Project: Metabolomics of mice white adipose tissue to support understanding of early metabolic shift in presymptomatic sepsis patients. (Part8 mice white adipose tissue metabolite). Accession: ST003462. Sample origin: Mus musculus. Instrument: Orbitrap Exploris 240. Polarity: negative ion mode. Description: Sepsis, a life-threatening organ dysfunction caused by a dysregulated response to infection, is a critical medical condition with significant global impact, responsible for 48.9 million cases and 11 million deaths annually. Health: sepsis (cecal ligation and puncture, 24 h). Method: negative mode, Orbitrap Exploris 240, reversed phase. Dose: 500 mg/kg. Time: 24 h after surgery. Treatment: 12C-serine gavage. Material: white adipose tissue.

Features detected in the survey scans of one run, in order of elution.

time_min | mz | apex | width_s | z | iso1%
5.52 | 295.999 | 6.1e4 | 3 | - | -
5.52 | 189.940 | 5.8e4 | 3 | - | -
5.52 | 113.989 | 5.4e4 | 7 | - | -
5.52 | 343.008 | 5.0e4 | 3 | - | -
5.52 | 786.217 | 5.0e4 | 3 | - | -
5.52 | 581.151 | 4.9e4 | 3 | - | -
5.52 | 290.057 | 4.7e4 | 4 | - | -
5.52 | 191.020 | 4.1e4 | 4 | - | -
5.52 | 401.065 | 3.9e4 | 3 | - | -
5.52 | 448.010 | 3.9e4 | 4 | - | -
5.52 | 737.037 | 3.7e4 | 3 | - | -
5.52 | 340.008 | 3.5e4 | 3 | - | -
5.52 | 201.071 | 3.0e4 | 7 | - | -
5.52 | 203.074 | 3.0e4 | 5 | - | -
5.53 | 229.937 | 1.3e5 | 4 | - | -
5.53 | 262.018 | 1.3e5 | 3 | - | -
5.53 | 591.107 | 1.3e5 | 3 | 1 | 28
5.53 | 460.214 | 1.2e5 | 3 | - | -
5.53 | 302.080 | 1.1e5 | 3 | - | -
5.53 | 241.083 | 1.1e5 | 3 | - | -
5.53 | 458.153 | 1.1e5 | 3 | - | -
5.53 | 325.014 | 1.1e5 | 3 | - | -
5.53 | 288.091 | 9.0e4 | 4 | - | -
5.53 | 301.989 | 8.5e4 | 3 | - | -
5.53 | 309.983 | 8.2e4 | 3 | - | -
5.53 | 684.278 | 7.5e4 | 3 | - | -
5.53 | 277.060 | 7.5e4 | 3 | - | -
5.53 | 118.993 | 6.9e4 | 6 | - | -
5.53 | 91.004 | 6.9e4 | 441 | - | -
5.53 | 287.088 | 6.8e4 | 3 | - | -
5.53 | 508.009 | 5.9e4 | 3 | - | -
5.53 | 316.018 | 5.5e4 | 3 | - | -
5.53 | 441.167 | 5.0e4 | 3 | - | -
5.53 | 180.033 | 4.6e4 | 3 | - | -
5.53 | 311.981 | 4.3e4 | 3 | - | -
5.54 | 335.042 | 1.2e5 | 4 | - | -
5.54 | 355.076 | 1.1e5 | 4 | - | -
5.54 | 557.155 | 1.1e5 | 3 | - | -
5.54 | 305.989 | 9.5e4 | 4 | - | -
5.54 | 399.172 | 8.9e4 | 3 | - | -
5.54 | 322.998 | 8.6e4 | 4 | - | -
5.54 | 265.023 | 7.8e4 | 4 | - | -
5.54 | 442.155 | 7.3e4 | 2 | - | -
5.54 | 272.048 | 6.9e4 | 4 | - | -
5.54 | 344.006 | 5.9e4 | 4 | - | -
5.54 | 378.008 | 5.5e4 | 3 | - | -
5.54 | 465.954 | 5.1e4 | 3 | - | -
5.54 | 767.042 | 3.7e4 | 3 | - | -
5.54 | 327.010 | 3.4e4 | 3 | - | -
5.54 | 334.096 | 3.3e4 | 4 | - | -
5.54 | 454.027 | 3.1e4 | 5 | - | -
5.54 | 659.094 | 3.1e4 | 3 | - | -
5.55 | 463.982 | 1.4e5 | 5 | - | -
5.55 | 330.022 | 1.3e5 | 3 | - | -
5.55 | 431.037 | 1.3e5 | 3 | - | -
5.55 | 375.003 | 1.1e5 | 5 | - | -
5.55 | 334.961 | 8.2e4 | 3 | - | -
5.55 | 339.838 | 7.9e4 | 10 | - | -
5.55 | 319.993 | 5.3e4 | 5 | - | -
5.55 | 531.970 | 5.2e4 | 5 | - | -
5.55 | 626.149 | 4.2e4 | 4 | - | -
5.55 | 453.954 | 4.1e4 | 5 | - | -
5.55 | 367.027 | 4.0e4 | 4 | - | -
5.55 | 580.911 | 4.0e4 | 5 | - | -
5.55 | 305.020 | 3.7e4 | 4 | - | -
5.55 | 252.997 | 3.6e4 | 4 | - | -
5.55 | 639.918 | 3.5e4 | 5 | - | -
5.55 | 386.004 | 3.0e4 | 5 | - | -
5.56 | 256.955 | 1.3e5 | 55 | - | -
5.56 | 172.830 | 1.1e5 | 76 | - | -
5.56 | 134.875 | 5.0e4 | 19 | - | -
5.56 | 158.847 | 3.9e4 | 11 | - | -
5.56 | 299.974 | 3.8e4 | 2 | - | -
5.56 | 341.835 | 3.4e4 | 38 | - | -
5.57 | 231.871 | 1.2e5 | 68 | - | -
5.57 | 308.994 | 9.0e4 | 3 | - | -
5.57 | 134.988 | 8.1e4 | 67 | - | -
5.57 | 310.002 | 6.0e4 | 3 | - | -
5.57 | 136.872 | 4.8e4 | 12 | - | -
5.57 | 375.976 | 3.6e4 | 3 | - | -
5.58 | 168.836 | 1.3e5 | 68 | - | -
5.58 | 246.965 | 4.5e4 | 66 | - | -
5.58 | 179.981 | 2.8e4 | 31 | - | -
5.60 | 133.906 | 1.0e5 | 3 | - | -
5.60 | 134.047 | 2.7e4 | 47 | - | -
5.61 | 187.873 | 1.3e5 | 65 | - | -
5.61 | 119.908 | 1.3e5 | 3 | - | -
5.61 | 197.808 | 1.2e5 | 22 | - | -
5.61 | 195.811 | 1.1e5 | 15 | - | -
5.61 | 189.870 | 9.5e4 | 36 | - | -
5.61 | 199.899 | 9.4e4 | 46 | - | -
5.61 | 153.913 | 7.8e4 | 31 | - | -
5.61 | 122.894 | 6.3e4 | 66 | - | -
5.61 | 265.890 | 4.4e4 | 33 | - | -
5.61 | 157.863 | 4.1e4 | 57 | - | -
5.61 | 210.879 | 4.0e4 | 4 | - | -
5.61 | 275.918 | 4.0e4 | 4 | - | -
5.61 | 203.844 | 3.9e4 | 21 | - | -
5.61 | 155.909 | 3.2e4 | 20 | - | -
5.61 | 130.936 | 3.2e4 | 8 | - | -
5.62 | 102.934 | 6.7e4 | 100 | - | -
5.62 | 223.840 | 4.9e4 | 66 | - | -
5.67 | 232.859 | 3.6e4 | 13 | - | -
5.67 | 271.874 | 3.0e4 | 6 | - | -
5.67 | 177.845 | 2.7e4 | 13 | - | -
5.68 | 255.822 | 8.9e4 | 51 | - | -
5.68 | 267.848 | 5.5e4 | 66 | - | -
5.68 | 141.913 | 4.7e4 | 66 | - | -
5.68 | 317.973 | 4.1e4 | 4 | - | -
5.69 | 257.819 | 8.3e4 | 66 | - | -
5.69 | 119.908 | 7.3e4 | 6 | - | -
5.69 | 134.895 | 2.9e4 | 5 | - | -
5.69 | 159.860 | 2.7e4 | 13 | - | -
5.69 | 244.884 | 2.7e4 | 33 | - | -
5.69 | 215.905 | 2.7e4 | 66 | - | -
5.71 | 309.856 | 4.0e4 | 38 | - | -
5.71 | 247.885 | 3.0e4 | 53 | - | -
5.73 | 213.873 | 1.0e5 | 66 | - | -
5.73 | 285.853 | 5.1e4 | 26 | - | -
5.73 | 88.933 | 3.0e4 | 16 | - | -
5.73 | 646.686 | 2.7e4 | 25 | - | -
5.74 | 143.884 | 5.4e4 | 50 | - | -
5.74 | 259.816 | 3.1e4 | 20 | - | -
5.76 | 297.827 | 7.7e4 | 98 | - | -
5.76 | 340.836 | 4.0e4 | 19 | - | -
5.76 | 237.931 | 3.0e4 | 31 | - | -
5.78 | 277.877 | 3.3e4 | 44 | - | -
5.78 | 657.717 | 3.0e4 | 22 | - | -
5.80 | 342.968 | 1.1e5 | 3 | - | -
5.80 | 317.020 | 8.2e4 | 3 | - | -
5.80 | 308.988 | 8.2e4 | 3 | - | -
5.80 | 98.907 | 6.0e4 | 25 | - | -
5.80 | 344.965 | 5.8e4 | 3 | - | -
5.80 | 212.882 | 4.7e4 | 46 | - | -
5.83 | 601.689 | 2.7e4 | 19 | - | -
5.84 | 285.909 | 4.5e4 | 38 | - | -
5.84 | 146.935 | 3.6e4 | 14 | - | -
5.85 | 511.793 | 1.0e5 | 38 | - | -
5.85 | 656.715 | 8.7e4 | 36 | - | -
5.85 | 465.787 | 8.2e4 | 43 | 1 | 48
5.85 | 556.720 | 4.7e4 | 35 | - | -
5.85 | 169.907 | 3.3e4 | 37 | - | -
5.85 | 509.797 | 2.7e4 | 35 | - | -
5.87 | 133.907 | 1.0e5 | 62 | - | -
5.87 | 91.912 | 8.5e4 | 67 | - | -
5.87 | 496.790 | 4.3e4 | 29 | - | -
5.87 | 500.785 | 4.1e4 | 4 | - | -
5.87 | 130.936 | 3.3e4 | 8 | - | -
5.87 | 128.871 | 3.0e4 | 76 | - | -
5.87 | 173.876 | 2.9e4 | 66 | - | -
5.87 | 220.909 | 2.9e4 | 29 | - | -
5.88 | 453.786 | 8.2e4 | 64 | 1 | 19
5.88 | 216.870 | 3.1e4 | 21 | - | -
5.90 | 611.718 | 4.2e4 | 22 | - | -
5.90 | 263.866 | 3.6e4 | 39 | - | -
5.90 | 463.792 | 2.9e4 | 26 | - | -
5.90 | 159.887 | 2.8e4 | 39 | - | -
5.91 | 308.864 | 8.6e4 | 61 | - | -
5.91 | 498.785 | 4.1e4 | 28 | - | -
5.95 | 275.880 | 6.8e4 | 77 | - | -
5.97 | 136.902 | 4.5e4 | 31 | - | -
5.97 | 145.881 | 4.1e4 | 10 | - | -
5.98 | 218.868 | 3.7e4 | 31 | - | -
6.00 | 361.999 | 5.8e4 | 3 | - | -
6.00 | 408.789 | 3.6e4 | 41 | - | -
6.00 | 146.935 | 3.2e4 | 23 | - | -
6.00 | 330.827 | 2.7e4 | 35 | - | -
6.03 | 283.856 | 7.5e4 | 66 | - | -
6.04 | 199.805 | 5.2e4 | 21 | - | -
6.04 | 211.831 | 2.9e4 | 66 | - | -
6.04 | 455.787 | 2.8e4 | 40 | - | -
6.10 | 171.012 | 9.5e4 | 4 | - | -
6.11 | 212.002 | 8.1e4 | 3 | - | -
6.11 | 455.758 | 3.3e4 | 10 | - | -
6.11 | 336.018 | 2.9e4 | 3 | - | -
6.12 | 298.835 | 5.5e4 | 29 | - | -
6.12 | 210.885 | 5.4e4 | 64 | - | -
6.12 | 126.874 | 4.1e4 | 77 | - | -
6.12 | 512.794 | 2.8e4 | 47 | - | -
6.13 | 494.790 | 9.4e4 | 65 | - | -
6.14 | 554.720 | 7.7e4 | 34 | 1 | 21
6.15 | 227.902 | 3.2e4 | 12 | - | -
6.17 | 262.858 | 3.6e4 | 6 | - | -
6.18 | 185.884 | 4.6e4 | 86 | - | -
6.20 | 243.033 | 4.2e4 | 4 | - | -
6.20 | 117.056 | 3.9e4 | 5 | - | -
6.20 | 145.051 | 3.0e4 | 6 | - | -
6.22 | 129.056 | 7.6e4 | 4 | - | -
6.22 | 174.829 | 4.5e4 | 74 | - | -
6.23 | 238.858 | 9.7e4 | 75 | - | -
6.23 | 318.798 | 7.0e4 | 68 | - | -
6.24 | 265.851 | 7.6e4 | 76 | - | -
6.26 | 220.845 | 2.7e4 | 47 | - | -
6.28 | 306.773 | 3.0e4 | 59 | - | -
6.29 | 271.835 | 3.0e4 | 62 | - | -
6.30 | 291.885 | 1.2e5 | 3 | - | -
6.30 | 303.912 | 1.1e5 | 7 | - | -
6.30 | 293.884 | 1.1e5 | 14 | - | -
6.30 | 282.989 | 6.6e4 | 3 | - | -
6.30 | 302.913 | 3.2e4 | 8 | - | -
6.30 | 324.920 | 2.9e4 | 4 | - | -
6.31 | 295.881 | 3.8e4 | 50 | - | -
6.32 | 171.879 | 4.2e4 | 29 | - | -
6.36 | 252.830 | 3.5e4 | 52 | - | -
6.37 | 165.019 | 6.0e4 | 5 | - | -
6.37 | 121.029 | 3.3e4 | 7 | - | -
6.38 | 153.900 | 1.3e5 | 102 | - | -
6.38 | 214.880 | 4.1e4 | 25 | - | -
6.39 | 141.868 | 6.5e4 | 92 | - | -
6.44 | 724.702 | 3.9e4 | 15 | - | -
6.44 | 292.869 | 3.5e4 | 50 | - | -
6.44 | 216.870 | 3.4e4 | 27 | - | -
6.45 | 123.878 | 9.8e4 | 92 | - | -
6.45 | 252.916 | 8.7e4 | 65 | - | -
6.45 | 289.934 | 8.4e4 | 27 | - | -
6.45 | 525.808 | 3.0e4 | 34 | - | -
6.45 | 509.797 | 2.7e4 | 16 | - | -
6.45 | 146.935 | 2.7e4 | 9 | - | -
6.47 | 213.964 | 8.9e4 | 4 | - | -
6.48 | 269.975 | 6.1e4 | 4 | - | -
6.48 | 299.825 | 2.9e4 | 59 | - | -
6.48 | 305.952 | 2.7e4 | 3 | - | -
6.50 | 339.807 | 5.0e4 | 19 | - | -
6.50 | 280.004 | 2.7e4 | 3 | - | -
6.51 | 271.166 | 6.8e4 | 3 | - | -
6.53 | 257.049 | 4.9e4 | 3 | - | -
6.54 | 327.952 | 8.3e4 | 3 | - | -
6.55 | 154.974 | 4.4e4 | 23 | - | -
6.55 | 269.877 | 3.9e4 | 25 | - | -
6.55 | 410.812 | 2.8e4 | 53 | - | -
6.56 | 259.816 | 2.7e4 | 14 | - | -
6.56 | 176.906 | 2.7e4 | 8 | - | -
6.59 | 176.979 | 3.0e4 | 90 | - | -
6.61 | 191.860 | 5.1e4 | 36 | - | -
6.61 | 303.926 | 4.4e4 | 8 | - | -
6.61 | 121.904 | 4.1e4 | 6 | - | -
6.61 | 293.897 | 2.9e4 | 8 | - | -
6.61 | 158.939 | 2.7e4 | 10 | - | -
6.61 | 146.935 | 2.7e4 | 7 | - | -
6.62 | 119.908 | 1.1e5 | 5 | - | -
6.62 | 279.905 | 1.1e5 | 29 | - | -
6.62 | 165.844 | 8.6e4 | 73 | - | -
6.62 | 240.872 | 8.6e4 | 52 | - | -
6.62 | 242.887 | 8.2e4 | 66 | - | -
6.62 | 226.892 | 7.2e4 | 18 | - | -
6.62 | 185.875 | 7.0e4 | 46 | - | -
6.62 | 214.867 | 6.9e4 | 36 | - | -
6.62 | 101.934 | 6.0e4 | 8 | - | -
6.62 | 163.897 | 5.3e4 | 8 | - | -
6.62 | 184.856 | 4.2e4 | 28 | - | -
6.62 | 256.868 | 3.4e4 | 55 | - | -
6.62 | 271.874 | 2.7e4 | 39 | - | -
6.62 | 222.985 | 2.7e4 | 98 | - | -
6.63 | 150.876 | 7.2e4 | 42 | - | -
6.63 | 242.852 | 5.2e4 | 71 | - | -
6.63 | 195.855 | 2.9e4 | 62 | - | -
6.65 | 193.839 | 5.2e4 | 48 | - | -
6.66 | 159.066 | 4.4e4 | 3 | - | -
6.67 | 216.864 | 4.6e4 | 27 | - | -
6.67 | 187.842 | 4.5e4 | 30 | - | -
6.68 | 178.880 | 1.2e5 | 8 | - | -
6.68 | 180.879 | 4.8e4 | 9 | - | -
6.69 | 230.843 | 1.2e5 | 41 | - | -
6.69 | 159.869 | 6.6e4 | 93 | - | -
6.69 | 218.817 | 5.3e4 | 6 | - | -
6.69 | 220.814 | 3.8e4 | 9 | - | -
6.71 | 240.855 | 7.4e4 | 39 | - | -
6.71 | 265.877 | 4.1e4 | 66 | - | -
6.72 | 316.801 | 9.7e4 | 29 | - | -
6.72 | 195.837 | 2.7e4 | 46 | - | -
6.73 | 189.858 | 1.3e5 | 89 | - | -
6.73 | 191.843 | 4.3e4 | 38 | - | -
6.73 | 191.855 | 2.7e4 | 100 | - | -
6.75 | 121.029 | 9.9e4 | 5 | - | -
6.75 | 235.858 | 9.0e4 | 64 | - | -
6.75 | 210.867 | 8.8e4 | 33 | - | -
6.75 | 151.884 | 6.9e4 | 46 | - | -
6.75 | 206.855 | 5.0e4 | 29 | - | -
6.76 | 233.861 | 1.4e5 | 63 | - | -
6.76 | 193.857 | 4.7e4 | 26 | - | -
6.76 | 205.883 | 3.5e4 | 36 | - | -
6.77 | 207.012 | 7.1e4 | 3 | - | -
6.77 | 228.908 | 3.2e4 | 88 | - | -
6.77 | 93.909 | 3.1e4 | 33 | - | -
6.77 | 146.935 | 2.8e4 | 8 | - | -
6.79 | 168.989 | 6.0e4 | 3 | - | -
6.80 | 270.971 | 6.0e4 | 55 | - | -
6.80 | 204.897 | 4.6e4 | 29 | - | -
6.81 | 199.887 | 5.3e4 | 38 | - | -
6.81 | 930.472 | 4.8e4 | 3 | - | -
6.81 | 261.864 | 3.3e4 | 28 | - | -
6.81 | 94.917 | 3.2e4 | 16 | - | -
6.81 | 252.881 | 2.7e4 | 54 | - | -
6.82 | 279.866 | 3.8e4 | 29 | - | -
6.83 | 271.065 | 6.1e4 | 3 | - | -
6.83 | 367.013 | 5.3e4 | 3 | - | -
6.83 | 143.865 | 4.2e4 | 62 | - | -
6.85 | 236.979 | 1.0e5 | 5 | - | -
6.85 | 92.920 | 8.0e4 | 38 | - | -
6.85 | 377.041 | 5.0e4 | 3 | - | -
6.85 | 331.036 | 4.6e4 | 3 | - | -
6.85 | 274.960 | 3.6e4 | 47 | - | -
6.85 | 168.875 | 3.1e4 | 55 | - | -
6.85 | 164.895 | 3.0e4 | 67 | - | -
6.85 | 281.863 | 2.7e4 | 53 | - | -
6.86 | 311.943 | 5.3e4 | 3 | - | -
6.87 | 347.919 | 1.0e5 | 3 | - | -
6.87 | 301.914 | 1.0e5 | 3 | - | -
6.87 | 303.913 | 8.9e4 | 27 | - | -
6.87 | 291.885 | 6.9e4 | 3 | - | -
6.87 | 357.948 | 6.7e4 | 3 | - | -
6.87 | 337.890 | 6.6e4 | 3 | - | -
6.87 | 224.909 | 3.3e4 | 34 | - | -
6.88 | 174.865 | 4.5e4 | 68 | - | -
6.90 | 289.141 | 1.3e5 | 3 | - | -
6.90 | 243.135 | 7.3e4 | 3 | - | -
6.90 | 131.071 | 3.3e4 | 13 | - | -
6.90 | 472.761 | 2.7e4 | 21 | - | -
6.91 | 357.128 | 7.5e4 | 3 | - | -
6.91 | 250.884 | 5.5e4 | 38 | - | -
6.92 | 195.874 | 9.1e4 | 37 | - | -
6.92 | 195.904 | 3.6e4 | 17 | - | -
6.93 | 348.193 | 1.3e5 | 3 | - | -
6.93 | 466.748 | 2.8e4 | 64 | - | -
6.95 | 142.914 | 9.9e4 | 3 | - | -
6.95 | 159.897 | 8.0e4 | 45 | - | -
6.95 | 121.905 | 4.2e4 | 5 | - | -
6.95 | 439.889 | 2.9e4 | 11 | - | -
6.96 | 245.887 | 7.6e4 | 33 | - | -
6.96 | 124.886 | 3.1e4 | 73 | - | -
6.97 | 138.907 | 1.2e5 | 77 | - | -
6.97 | 223.901 | 6.9e4 | 17 | - | -
6.97 | 220.896 | 6.5e4 | 38 | - | -
6.97 | 130.875 | 3.8e4 | 33 | - | -
6.99 | 227.902 | 3.2e4 | 10 | - | -
7.00 | 171.066 | 8.0e4 | 5 | - | -
7.00 | 446.832 | 2.7e4 | 26 | - | -
7.01 | 199.043 | 6.5e4 | 3 | - | -
7.01 | 125.899 | 5.2e4 | 30 | - | -
7.01 | 237.931 | 2.8e4 | 5 | - | -
7.02 | 180.989 | 1.1e5 | 5 | - | -
7.02 | 134.914 | 3.2e4 | 33 | - | -
7.03 | 155.897 | 4.5e4 | 102 | - | -
7.03 | 155.144 | 3.4e4 | 3 | - | -
7.03 | 105.017 | 2.8e4 | 31 | - | -
7.04 | 274.112 | 6.5e4 | 3 | - | -
7.04 | 289.895 | 4.4e4 | 32 | - | -
7.04 | 114.918 | 3.4e4 | 34 | - | -
7.04 | 174.908 | 2.9e4 | 32 | - | -
7.06 | 158.908 | 8.1e4 | 34 | - | -
7.06 | 324.007 | 5.7e4 | 3 | - | -
7.06 | 334.036 | 4.4e4 | 3 | - | -
7.06 | 176.909 | 4.3e4 | 27 | - | -
7.07 | 209.923 | 4.1e4 | 54 | - | -
7.07 | 136.984 | 3.2e4 | 55 | - | -
7.07 | 257.906 | 3.2e4 | 32 | - | -
7.07 | 173.909 | 2.8e4 | 33 | - | -
7.07 | 157.087 | 2.7e4 | 3 | - | -
7.08 | 182.989 | 8.8e4 | 8 | - | -
7.08 | 285.080 | 6.8e4 | 3 | - | -
7.08 | 146.935 | 3.3e4 | 20 | - | -
7.09 | 223.901 | 6.0e4 | 5 | - | -
7.09 | 152.978 | 4.7e4 | 33 | - | -
7.09 | 204.018 | 2.7e4 | 27 | - | -
7.09 | 237.931 | 2.7e4 | 7 | - | -
7.10 | 230.986 | 9.4e4 | 3 | - | -
7.10 | 186.904 | 4.5e4 | 19 | - | -
7.10 | 505.802 | 3.2e4 | 99 | - | -
7.10 | 190.888 | 2.9e4 | 14 | - | -
7.11 | 261.134 | 1.2e5 | 3 | - | -
7.11 | 169.925 | 1.1e5 | 35 | - | -
7.11 | 227.093 | 8.3e4 | 3 | - | -
7.11 | 163.897 | 6.7e4 | 13 | - | -
7.11 | 238.937 | 3.9e4 | 20 | - | -
7.11 | 321.872 | 3.1e4 | 63 | - | -
7.11 | 263.866 | 2.7e4 | 11 | - | -
7.13 | 289.934 | 8.1e4 | 27 | - | -
7.13 | 271.929 | 6.9e4 | 34 | - | -
7.13 | 608.736 | 3.3e4 | 40 | - | -
7.15 | 253.919 | 1.2e5 | 35 | - | -
7.15 | 219.951 | 5.2e4 | 35 | - | -
7.15 | 213.015 | 4.3e4 | 6 | - | -
7.16 | 205.014 | 3.4e4 | 29 | - | -
7.16 | 165.933 | 2.7e4 | 33 | - | -
7.17 | 248.904 | 1.3e5 | 34 | - | -
7.18 | 223.901 | 6.8e4 | 8 | - | -
7.18 | 281.903 | 3.5e4 | 33 | - | -
7.18 | 247.902 | 2.7e4 | 6 | - | -
7.19 | 101.981 | 5.3e4 | 18 | - | -
7.19 | 195.103 | 4.1e4 | 5 | - | -
7.19 | 172.894 | 3.2e4 | 35 | - | -
7.19 | 180.905 | 3.0e4 | 52 | - | -
7.20 | 197.963 | 1.1e5 | 34 | - | -
7.20 | 216.883 | 3.8e4 | 44 | - | -
7.22 | 394.903 | 5.0e4 | 20 | - | -
7.23 | 173.082 | 6.3e4 | 9 | - | -
7.23 | 375.166 | 2.8e4 | 4 | - | -
7.24 | 167.108 | 6.6e4 | 4 | - | -
7.24 | 360.239 | 5.9e4 | 3 | - | -
7.24 | 171.066 | 3.5e4 | 13 | - | -
